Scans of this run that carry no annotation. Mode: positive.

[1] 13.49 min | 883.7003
strong (>30%): 881.703 883.700

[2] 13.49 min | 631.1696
strong (>30%): 631.169
medium (5-30%): 207.033 209.032 223.064 267.000 267.998 268.997 281.051 282.052 283.048 341.017 342.019 343.014 355.069 356.069 357.068 357.144
weak (<5%): 216.942 225.041 225.062 226.950 285.010 299.062 344.011 359.065 361.025 371.102 598.892

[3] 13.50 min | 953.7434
strong (>30%): 953.743
weak (<5%): 179.001 193.054 200.953 226.952 263.097 277.145 297.297 311.314 312.315 445.333 529.424 697.614

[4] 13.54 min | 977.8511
strong (>30%): 977.851
medium (5-30%): 200.953 226.951 938.859
weak (<5%): 158.966 937.860 939.860 940.864 973.722

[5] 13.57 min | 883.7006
strong (>30%): 881.704 883.700
weak (<5%): 200.954 226.951 772.687

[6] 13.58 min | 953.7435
strong (>30%): 953.744
weak (<5%): 158.967 193.017 193.056 200.952 226.952 297.297 298.300 311.311 312.315 336.928 337.109 435.291 445.336 529.427 530.429 531.423 951.874

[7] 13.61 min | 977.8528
strong (>30%): 977.851
weak (<5%): 200.954 226.950 937.858 938.862 939.868 940.861 973.709 975.832

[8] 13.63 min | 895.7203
strong (>30%): 895.718
medium (5-30%): 226.953 783.689 784.691 785.691
weak (<5%): 158.965 200.953 352.910 420.902 488.894 786.691

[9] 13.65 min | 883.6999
strong (>30%): 881.705 883.699
weak (<5%): 200.955 771.670 783.689

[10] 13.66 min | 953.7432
strong (>30%): 953.742
weak (<5%): 158.965 179.001 193.055 200.951 226.952 267.036 277.143 297.298 298.298 311.314 315.308 329.320 381.390 446.335 529.428 530.429 549.572 949.818

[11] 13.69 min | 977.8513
strong (>30%): 977.850
medium (5-30%): 974.231
weak (<5%): 200.953 226.951 572.863 937.853 938.864 939.859 973.233 975.229 976.231

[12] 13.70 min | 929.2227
strong (>30%): 355.069 929.222
medium (5-30%): 207.033 223.063 266.999 281.051 282.051 341.017 342.017 343.015 356.070 357.067 358.067 371.101 372.101 429.087 430.088 431.084
weak (<5%): 147.068 221.086 267.999 268.995 283.049 297.081 299.060 359.027 360.028 373.096

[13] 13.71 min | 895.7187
strong (>30%): 895.718
medium (5-30%): 158.965 200.954 226.951 355.069 783.688 784.686 785.685
weak (<5%): 207.032 341.017 343.017 786.696

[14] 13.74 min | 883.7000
strong (>30%): 881.703 883.699
weak (<5%): 158.967 200.952 226.953 281.051 341.018 529.427 772.674

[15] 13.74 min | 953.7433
strong (>30%): 953.742
weak (<5%): 179.000 200.952 226.949 277.143 297.298 298.302 311.313 371.311 445.334 478.882 530.431 949.817 951.876

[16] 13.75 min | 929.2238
strong (>30%): 341.018 355.069 356.070 929.222
medium (5-30%): 221.084 223.064 226.951 266.998 281.050 282.051 342.016 343.015 357.068 358.068 371.100 372.102 429.086 430.089
weak (<5%): 147.069 158.966 268.000 283.049 344.014 373.098 431.086 432.089 925.715 927.711

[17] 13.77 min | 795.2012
strong (>30%): 355.069 795.201
medium (5-30%): 237.079 238.081 239.078 266.998 267.999 281.051 282.051 283.048 341.017 342.018 343.016 356.070 357.067
weak (<5%): 147.068 207.033 221.085 223.064 268.997 299.060 358.067 359.028 371.100 415.035 429.087 430.088 431.084

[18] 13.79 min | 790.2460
strong (>30%): 237.080 266.998 281.051 341.017 355.069 356.071
medium (5-30%): 147.067 207.032 221.086 223.066 238.081 239.077 268.000 282.051 283.050 299.062 311.099 326.966 342.017 343.015 357.068 358.066 359.028 371.100 372.100 415.036 429.087 430.089

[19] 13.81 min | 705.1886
strong (>30%): 705.188
medium (5-30%): 266.999 267.999 268.996 281.051 282.052 283.049 341.018 342.017 343.015 355.069 356.070 357.067
weak (<5%): 147.067 207.033 209.031 223.065 224.064 225.063 285.009 286.010 299.062 344.016 358.068 359.066 371.100 429.088 430.087

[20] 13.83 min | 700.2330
strong (>30%): 266.999 281.051 341.017 355.069 356.070
medium (5-30%): 207.033 223.064 224.064 268.000 268.997 282.052 283.048 285.008 299.062 342.017 343.015 357.068 371.100 429.087
weak (<5%): 147.067 208.033 221.085 297.083 359.027

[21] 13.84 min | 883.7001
strong (>30%): 881.703 883.700

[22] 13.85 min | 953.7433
strong (>30%): 953.743
weak (<5%): 179.001 193.055 200.953 226.952 267.034 277.147 297.297 298.299 311.312 312.314 445.337 446.338 520.319 530.432 547.432 949.827 951.733

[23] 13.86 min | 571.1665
strong (>30%): 237.079 238.080 239.078 571.166
medium (5-30%): 190.943 200.953 207.032 207.070 209.064 216.943 240.077 300.917
weak (<5%): 208.033 208.071 326.916 368.901

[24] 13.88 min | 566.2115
strong (>30%): 237.080
medium (5-30%): 207.071 238.080 239.077 311.099

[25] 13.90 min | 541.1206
strong (>30%): 541.120
medium (5-30%): 281.051 282.052 283.049
weak (<5%): 147.068 148.068 149.046 149.065 207.033 208.034 221.085 222.086 223.082 265.020 284.050 285.046 299.062 300.062 301.059 326.965 327.965 328.963 341.018 342.018 343.015 416.036 417.034 418.034

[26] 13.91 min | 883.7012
strong (>30%): 881.703 883.700
weak (<5%): 200.953 226.953 336.926 783.698 881.934

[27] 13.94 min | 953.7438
strong (>30%): 953.744
weak (<5%): 200.954 226.951 297.299 478.887

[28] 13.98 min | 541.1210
strong (>30%): 541.120
medium (5-30%): 281.051 282.052 283.049
weak (<5%): 147.068 148.068 149.065 200.953 207.033 221.085 222.085 223.065 223.080 265.020 284.049 299.062 300.061 301.060 326.965 327.966 328.964 329.964 341.017 342.018 343.015 415.036 416.036 417.033

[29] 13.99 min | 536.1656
strong (>30%): 281.051
medium (5-30%): 147.068 207.033 221.085 223.064 282.052 283.049 299.062 326.966 341.017 415.035
weak (<5%): 265.020 327.966

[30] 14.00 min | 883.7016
strong (>30%): 881.705 883.700
weak (<5%): 158.964 226.951

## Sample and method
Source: Streptomyces
MS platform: Bruker maXis ESI Quadrupole TOF
Preparation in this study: Strains grown on YPM agar up to 14 days; agar cores extracted with MeOH, SPE (Evolute ABN), C18 UPLC with water/MeOH 0.1% formic acid gradient, Bruker maXis Q-TOF positive ESI, m/z 150-1550.
Extract: methanol, solid phase extraction
Material: agar culture extract
Medium: YPM agar
